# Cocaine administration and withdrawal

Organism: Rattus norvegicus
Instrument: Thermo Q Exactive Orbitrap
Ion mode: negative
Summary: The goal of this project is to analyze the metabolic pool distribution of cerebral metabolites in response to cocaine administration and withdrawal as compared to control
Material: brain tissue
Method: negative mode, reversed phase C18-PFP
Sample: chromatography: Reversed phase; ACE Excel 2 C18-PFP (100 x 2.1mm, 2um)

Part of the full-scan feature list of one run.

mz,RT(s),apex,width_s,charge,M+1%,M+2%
344.2,83,4.6e4,2,-,-,-
883.9,83,3.7e4,2,-,-,-
841.3,83,2.2e4,3,1,22,-
802.7,83,1.7e4,2,-,-,-
964.6,83,1.7e4,2,1,93,12
930.0,83,7.2e3,2,1,84,17
360.2,83,5.4e3,2,-,-,-
869.4,84,9.8e3,2,-,-,-
224.1,84,9.4e3,2,-,-,-
148.1,84,8.6e3,2,-,-,-
401.2,84,3.4e4,2,1,19,-
188.1,84,1.9e4,3,1,12,-
116.0,84,1.5e4,2,-,-,-
581.3,84,9.9e3,2,-,-,-
662.0,84,9.7e3,2,-,-,-
858.0,84,7.7e3,2,1,45,-
362.1,84,6.2e3,3,-,-,-
274.1,85,2.1e4,2,1,13,-
358.2,85,1.1e4,2,-,-,-
260.2,85,1.8e4,2,1,20,12
438.1,86,3.9e4,2,-,-,-
194.1,86,2.7e4,2,1,20,-
440.2,86,9.5e3,3,1,38,16
546.3,86,5.8e3,2,-,-,-
386.2,86,4.3e4,1,1,19,6
289.0,86,3.8e4,2,-,-,-
344.1,86,3.7e4,2,1,15,-
587.8,86,3.6e4,3,1,19,-
155.1,86,1.8e4,2,-,-,-
495.1,86,1.0e4,2,-,-,-
525.0,86,9.4e3,2,1,18,-
149.1,86,8.8e3,2,1,13,-
341.1,86,8.6e3,3,-,-,-
399.1,86,8.0e3,2,-,-,-
482.1,86,7.2e3,2,-,-,-
469.0,86,5.8e3,2,-,-,-
329.1,86,3.1e4,2,1,16,-
306.0,86,7.8e3,2,1,30,-
370.2,86,6.1e3,2,-,-,-
281.1,86,6.0e3,2,-,-,-
520.3,86,5.5e3,3,-,-,-
179.0,87,3.9e4,2,1,10,-
423.0,87,3.2e4,2,1,46,7
264.1,87,6.5e3,2,-,-,-
341.9,87,6.3e3,3,-,-,-
381.2,87,2.2e4,2,1,18,-
298.2,87,8.7e3,2,-,-,-
342.1,87,8.7e3,2,1,33,-
553.0,87,8.6e3,2,-,-,-
528.3,87,7.4e3,1,-,-,-
892.9,87,7.1e3,3,1,48,-
528.9,88,2.7e4,2,1,35,13
722.9,88,1.2e4,1,1,36,-
88.1,88,8.7e3,3,-,-,-
620.9,88,7.8e3,2,-,-,-
380.3,88,1.7e4,2,-,-,-
146.1,88,1.1e4,3,1,17,-
592.6,88,1.0e4,2,-,-,-
622.3,88,9.5e3,1,-,-,-
346.1,88,9.5e3,3,-,-,-
678.1,88,8.1e3,2,1,45,20
316.2,88,7.6e3,2,-,-,-
568.0,88,5.9e3,2,1,52,-
232.1,88,4.7e4,2,1,15,9
489.9,88,1.1e4,2,-,-,-
116.1,88,9.8e3,2,-,-,-
125.0,88,8.5e3,1,-,-,-
422.3,88,6.2e3,2,-,-,-
371.2,88,6.1e3,3,-,-,-
501.2,89,4.4e4,2,1,19,-
454.1,89,2.2e4,2,1,26,-
290.1,89,1.6e4,2,1,18,13
160.1,89,1.5e4,2,-,-,-
712.0,89,1.1e4,1,-,-,-
642.1,89,7.3e3,4,1,34,-
331.2,89,5.8e3,4,-,-,-
400.2,89,1.1e4,3,-,-,-
769.0,89,9.8e3,2,-,-,-
482.1,89,8.1e3,3,-,-,-
317.1,89,6.8e3,2,1,36,-
201.2,89,6.2e3,5,-,-,-
453.3,90,1.1e4,3,-,-,-
494.9,90,1.0e4,2,1,40,-
272.2,90,9.1e3,2,-,-,-
389.2,90,8.2e3,2,-,-,-
484.0,90,7.3e3,2,1,39,-
394.1,90,6.4e3,2,-,-,-
494.1,90,5.8e3,4,-,-,-
224.0,90,1.2e4,2,-,-,-
244.2,90,1.1e4,2,-,-,-
236.1,90,9.7e3,3,1,19,-
440.2,91,2.8e4,2,1,20,-
221.2,91,2.7e4,2,-,-,-
243.1,91,2.4e4,2,-,-,-
465.2,91,1.4e4,4,-,-,-
791.0,91,6.0e3,2,-,-,-
167.1,91,2.2e4,2,1,14,-
324.2,92,2.8e4,1,1,21,8
289.1,92,1.8e4,2,-,-,-
350.1,92,1.7e4,5,-,-,-
419.2,92,1.3e4,2,-,-,-
301.2,92,7.2e3,2,-,-,-
475.2,92,6.8e3,2,-,-,-
720.0,92,6.8e3,2,1,41,-
216.0,92,3.6e4,2,1,11,-
622.0,92,2.9e4,3,1,28,12
302.1,92,9.3e3,3,-,-,-
197.1,92,6.7e3,13,-,-,-
206.1,93,2.0e4,2,-,-,-
274.1,93,1.9e4,2,-,-,-
259.1,93,1.3e4,2,1,16,-
811.1,93,3.6e4,2,1,37,16
257.2,93,2.0e4,2,1,27,-
680.0,93,1.5e4,2,1,55,24
476.2,93,1.4e4,2,1,34,-
451.0,93,1.2e4,2,-,-,-
503.2,93,1.2e4,2,-,-,-
612.1,93,8.4e3,2,-,-,-
228.1,93,7.9e3,2,-,-,-
755.9,93,7.8e3,3,-,-,-
663.0,93,7.7e3,2,1,61,-
305.2,93,6.9e3,3,1,35,-
294.2,93,6.8e3,2,-,-,-
882.1,93,6.4e3,2,1,43,-
567.2,93,1.7e4,2,-,-,-
835.0,93,1.4e4,4,-,-,-
444.2,93,1.2e4,2,-,-,-
736.1,93,9.2e3,1,-,-,-
963.0,93,7.6e3,3,1,63,-
627.1,93,6.0e3,3,1,38,-
719.3,93,5.8e3,3,1,65,-
468.2,93,5.5e3,2,-,-,-
712.0,94,7.4e3,2,-,-,-
557.2,94,6.8e3,4,1,36,-
135.0,94,2.9e4,2,1,9,-
542.8,94,2.5e4,2,1,48,-
330.1,94,2.5e4,2,1,22,-
597.9,94,1.7e4,2,1,25,-
865.6,94,1.1e4,2,1,35,-
208.1,95,1.5e4,2,-,-,-
550.9,95,1.1e4,2,1,38,-
858.8,95,5.6e3,5,-,-,-
987.0,95,5.5e3,3,1,95,-
698.1,95,1.8e4,1,1,50,-
229.1,95,1.5e4,2,1,16,-
420.2,95,1.3e4,2,-,-,-
964.7,95,8.2e3,1,1,36,-
713.1,95,7.6e3,3,-,-,-
264.2,95,7.1e3,3,-,-,-
860.1,95,5.6e3,2,-,-,-
255.2,96,2.6e4,2,-,-,-
567.0,96,2.3e4,3,1,30,13
663.9,96,1.9e4,1,1,26,-
591.2,96,1.6e4,3,1,55,15
393.1,96,1.2e4,2,1,32,24
256.2,96,8.3e3,5,-,-,-
655.9,96,7.0e3,2,-,-,-
372.1,96,2.6e4,2,1,18,24
369.1,96,2.0e4,2,1,25,13
761.1,96,1.3e4,1,1,46,-
378.2,96,1.1e4,2,1,16,-
752.7,96,7.2e3,1,1,38,-
753.4,96,7.1e3,3,-,-,-
946.0,97,1.2e4,2,1,36,18
243.1,97,8.4e3,2,-,-,-
934.9,97,6.7e3,2,-,-,-
694.9,97,3.0e4,2,1,50,-
259.2,97,2.8e4,2,1,14,-
978.8,97,1.1e4,2,1,54,-
126.1,97,1.1e4,2,-,-,-
663.0,97,9.5e3,3,-,-,-
824.9,97,9.4e3,2,-,-,-
870.0,97,7.5e3,2,1,51,-
328.0,97,6.9e3,1,-,-,-
768.9,98,2.0e4,1,-,-,-
316.1,98,1.7e4,2,-,-,-
330.2,98,1.7e4,2,-,-,-
587.2,98,1.0e4,2,1,33,-
948.8,98,5.8e3,3,-,-,-
882.0,98,5.7e3,3,1,69,-
134.0,98,1.3e4,1,-,-,-
896.9,98,6.2e3,3,1,58,-
393.1,98,2.1e4,2,1,20,-
383.2,98,2.0e4,2,-,-,-
452.2,98,1.0e4,9,-,-,-
341.2,98,9.7e3,1,1,25,-
435.2,98,9.3e3,4,-,-,-
447.2,98,5.7e3,2,-,-,-
251.1,99,1.7e4,2,-,-,-
677.3,99,1.1e4,2,1,31,21
419.2,99,9.6e3,2,-,-,-
325.2,99,9.1e3,2,-,-,-
434.2,99,7.9e3,11,-,-,-
454.2,99,7.3e3,2,-,-,-
245.1,99,7.3e3,2,-,-,-
445.2,99,6.6e3,3,-,-,-
436.3,99,1.1e4,2,-,-,-
590.0,99,1.1e4,2,1,58,-
386.2,99,6.5e3,2,-,-,-
158.1,100,2.4e4,2,1,12,-
137.0,100,1.3e4,4,-,-,-
442.1,100,6.7e3,2,1,39,-
316.1,100,1.9e4,2,1,25,-
485.1,100,1.7e4,4,1,44,-
619.1,100,1.4e4,2,1,35,-
650.3,100,7.3e3,2,-,-,-
549.1,100,6.4e3,2,-,-,-
192.1,101,3.0e4,2,1,16,-
164.0,101,2.3e4,2,-,-,-
437.3,101,1.3e4,2,1,40,25
421.0,101,1.1e4,2,1,27,-
157.1,101,3.6e4,2,-,-,-
933.4,101,3.4e4,2,1,41,17
269.0,101,1.1e4,3,1,26,-
466.2,101,6.0e3,3,-,-,-
475.1,102,1.5e4,2,1,22,15
175.1,102,8.2e3,4,-,-,-
266.1,102,6.8e3,2,-,-,-
520.0,102,6.5e3,2,-,-,-
350.2,102,5.7e3,3,-,-,-
250.1,102,3.7e4,2,-,-,-
400.1,102,2.9e4,2,-,-,-
227.1,102,2.7e4,2,1,19,24
259.1,102,2.5e4,2,-,-,-
635.2,102,1.2e4,2,1,30,-
160.0,103,2.1e4,2,-,-,-
542.1,103,8.4e3,2,-,-,-
395.2,103,6.7e3,2,1,36,-
573.9,103,5.4e3,2,1,50,-
738.9,103,1.2e4,1,-,-,-
761.3,103,8.6e3,3,1,59,-
239.1,104,1.6e4,2,-,-,-
274.1,104,9.4e3,2,-,-,-
331.2,104,7.7e3,2,-,-,-
257.1,104,3.8e4,2,-,-,-
256.2,104,1.5e4,3,-,-,-
125.0,104,1.4e4,2,-,-,-
194.2,104,9.8e3,2,1,20,-
281.2,104,8.4e3,3,-,-,-
263.1,104,7.9e3,3,-,-,-
495.2,104,5.6e3,2,-,-,-
258.2,105,2.7e4,2,-,-,-
854.2,105,1.2e4,3,1,47,-
454.3,105,6.7e3,3,-,-,-
400.2,105,3.1e4,2,1,25,8
410.1,105,2.9e4,2,1,25,-
362.2,105,1.6e4,2,1,32,-
549.2,105,8.4e3,2,-,-,-
469.2,105,7.0e3,2,1,49,-
419.2,105,7.0e3,2,-,-,-
131.1,106,1.9e4,2,-,-,-
383.2,106,1.8e4,2,1,39,15
562.2,106,9.2e3,2,1,38,-
782.3,106,5.9e3,4,-,-,-
426.2,107,4.5e4,2,1,25,-
267.1,107,3.7e4,2,1,15,-
531.2,107,5.5e3,2,-,-,-
313.1,107,4.0e4,2,-,-,-
252.2,107,2.9e4,2,1,18,-
541.9,107,1.6e4,2,1,32,-
257.1,108,2.7e4,2,-,-,-
545.1,108,1.2e4,2,1,36,-
684.2,108,1.5e4,2,1,35,25
458.3,108,1.4e4,2,-,-,-
738.8,108,1.0e4,2,1,48,-
200.1,108,6.9e3,2,-,-,-
467.1,108,6.5e3,2,-,-,-
202.1,109,3.5e4,2,1,18,-
977.0,109,1.9e4,2,1,44,-
662.0,109,1.9e4,4,1,37,-
661.2,109,1.5e4,2,-,-,-
922.3,109,1.0e4,2,1,39,-
600.2,109,5.9e3,5,-,-,-
900.1,109,4.6e4,2,1,41,-
607.2,109,3.3e4,2,1,37,-
609.3,109,2.5e4,2,1,35,-
902.0,109,1.9e4,2,1,31,16
130.1,109,1.7e4,2,-,-,-
390.1,109,1.7e4,2,1,34,-
190.1,109,1.3e4,2,-,-,-
522.2,109,1.1e4,2,-,-,-
593.3,109,1.1e4,2,1,42,-
916.1,109,9.8e3,2,-,-,-
551.0,109,6.6e3,3,-,-,-
705.0,109,6.5e3,3,-,-,-
281.2,110,4.6e4,2,1,18,-
395.2,110,1.5e4,2,-,-,-
712.2,110,6.4e3,2,-,-,-
706.1,110,6.3e3,7,1,61,-
938.2,110,5.7e3,2,-,-,-
652.7,111,1.4e4,3,-,-,-
419.2,111,1.2e4,2,1,30,-
153.1,111,6.8e3,2,-,-,-
443.2,111,1.4e4,2,-,-,-
444.1,111,9.0e3,2,-,-,-
187.2,111,8.2e3,3,-,-,-
374.2,111,5.6e3,5,-,-,-
436.2,111,2.5e4,3,1,21,-
341.1,111,1.4e4,2,-,-,-
240.0,111,8.9e3,1,-,-,-
454.2,112,2.6e4,3,1,27,-
270.0,112,9.2e3,2,1,25,-
593.1,112,7.8e3,3,-,-,-
758.8,112,7.7e3,4,1,64,-
352.1,112,2.0e4,3,1,27,15
272.0,113,6.9e3,2,-,-,-
381.3,113,5.6e3,3,-,-,-
499.2,114,1.9e4,2,1,30,12
356.0,114,1.5e4,2,-,-,-
453.2,114,3.8e4,3,-,-,-
296.2,114,1.2e4,2,-,-,-
241.1,114,8.1e3,3,-,-,-
526.3,115,2.0e4,2,1,26,16
551.2,115,1.3e4,2,1,35,-
331.1,115,1.1e4,2,-,-,-
332.2,115,7.5e3,2,-,-,-
239.1,115,6.2e3,2,-,-,-
491.3,115,6.0e3,3,-,-,-
989.8,115,5.7e3,4,-,-,-
521.2,115,1.1e4,2,1,29,-
315.2,115,9.1e3,2,-,-,-
596.4,115,7.7e3,3,-,-,-
597.4,115,7.4e3,2,1,55,-
345.1,116,3.9e4,2,1,20,7
715.3,116,3.8e4,3,1,37,17
218.1,116,2.8e4,2,-,-,-
540.4,116,2.1e4,2,1,45,-
215.1,116,1.8e4,2,-,-,-
385.3,116,1.4e4,4,-,-,-
231.2,116,1.2e4,2,-,-,-
219.2,116,9.9e3,2,-,-,-
413.2,116,9.3e3,3,-,-,-
560.2,116,9.0e3,2,-,-,-
826.3,116,9.0e3,2,1,54,-
542.2,116,8.9e3,5,-,-,-
523.1,116,8.1e3,4,-,-,-
154.1,116,7.8e3,2,-,-,-
617.3,116,7.7e3,2,-,-,-
619.4,116,6.8e3,3,-,-,-
731.1,116,6.8e3,4,1,69,-
580.3,116,6.2e3,3,-,-,-
457.1,116,6.1e3,1,1,39,-
415.4,116,6.0e3,3,-,-,-
539.4,116,5.6e3,3,-,-,-
444.3,116,5.5e3,3,-,-,-
245.1,116,1.9e4,2,-,-,-
187.2,116,1.7e4,2,-,-,-
714.4,116,1.4e4,2,-,-,-
240.1,116,1.4e4,2,-,-,-
367.3,116,1.3e4,3,-,-,-
210.1,116,1.2e4,3,1,26,-
344.3,116,1.1e4,2,-,-,-
917.0,116,1.0e4,2,-,-,-
744.1,116,9.7e3,2,-,-,-
192.1,116,9.5e3,3,1,20,-
476.2,116,8.7e3,3,-,-,-
465.2,116,7.6e3,2,-,-,-
386.3,116,7.5e3,2,-,-,-
941.3,116,6.4e3,2,-,-,-
170.2,116,5.7e3,2,-,-,-
384.3,116,5.6e3,2,-,-,-
557.2,116,5.6e3,6,-,-,-
343.3,116,5.5e3,4,-,-,-
308.2,117,7.5e3,3,-,-,-
359.2,117,7.1e3,4,-,-,-
377.1,117,6.8e3,2,-,-,-
369.1,117,3.6e4,2,1,26,13
293.2,117,1.9e4,3,-,-,-
563.2,117,1.7e4,2,1,39,20
691.2,117,1.1e4,3,1,36,-
524.3,117,8.7e3,3,-,-,-
326.1,117,7.3e3,2,-,-,-
372.2,117,7.2e3,3,-,-,-
259.1,117,6.6e3,4,-,-,-
375.2,117,6.4e3,3,-,-,-
544.2,117,6.3e3,4,-,-,-
417.2,117,5.9e3,3,-,-,-
873.6,117,5.6e3,3,1,46,-
516.3,118,3.4e4,2,-,-,-
517.3,118,2.0e4,3,-,-,-
351.2,118,1.6e4,2,-,-,-
328.3,118,1.6e4,2,-,-,-
536.0,118,1.4e4,2,1,31,-
147.1,118,1.1e4,2,-,-,-
532.2,118,1.1e4,2,1,32,-
322.2,118,1.1e4,2,-,-,-
314.2,118,8.9e3,3,-,-,-
449.2,118,6.3e3,4,-,-,-
284.1,118,5.9e3,4,-,-,-
167.1,118,5.7e3,5,-,-,-
262.2,118,5.7e3,3,-,-,-
703.2,118,5.7e3,4,-,-,-
721.3,118,5.4e3,4,-,-,-
675.3,118,1.8e4,2,1,30,-
862.7,118,1.3e4,3,-,-,-
518.2,118,1.1e4,2,-,-,-
335.2,118,1.0e4,2,-,-,-
861.9,118,1.0e4,2,-,-,-
556.1,118,9.8e3,5,-,-,-
459.2,118,8.8e3,3,-,-,-
